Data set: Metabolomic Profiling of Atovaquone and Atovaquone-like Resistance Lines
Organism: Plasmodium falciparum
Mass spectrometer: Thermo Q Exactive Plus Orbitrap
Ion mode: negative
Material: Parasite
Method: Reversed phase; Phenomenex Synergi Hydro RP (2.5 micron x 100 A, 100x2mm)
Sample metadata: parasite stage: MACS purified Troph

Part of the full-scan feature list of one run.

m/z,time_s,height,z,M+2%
156.895,808,1.1e5,-,-
159.894,808,1.0e5,-,-
333.111,808,4.6e5,1,32
302.045,808,1.7e5,-,-
343.140,808,1.5e5,-,-
187.025,808,9.7e4,-,-
203.056,809,3.0e5,-,-
630.274,809,2.9e5,1,-
397.995,809,2.5e5,-,-
484.063,809,2.4e5,1,-
620.020,809,1.5e5,1,-
241.012,809,1.5e5,-,-
354.984,809,1.1e5,-,-
619.996,809,1.0e5,-,-
169.050,809,9.8e4,-,-
198.992,810,3.0e5,-,-
259.057,810,2.3e5,-,-
268.916,810,1.5e5,-,-
198.077,810,1.4e5,-,-
380.016,810,1.3e5,-,-
597.147,811,2.7e5,1,-
764.051,811,2.7e5,1,-
468.068,811,1.5e5,-,-
432.055,811,1.5e5,-,-
367.019,811,1.3e5,-,-
129.092,811,5.1e5,1,-
289.068,811,4.8e5,1,-
638.066,811,1.3e5,-,-
188.093,811,9.3e4,-,-
320.052,812,6.3e5,1,-
416.060,812,4.8e5,1,-
454.231,812,4.1e5,1,-
545.139,812,2.3e5,1,-
493.131,812,1.4e5,-,-
184.061,812,9.1e4,-,-
228.051,813,5.9e5,1,-
250.973,813,3.3e5,-,-
169.087,813,1.8e5,-,-
345.987,813,1.7e5,-,-
219.562,813,3.2e5,2,-
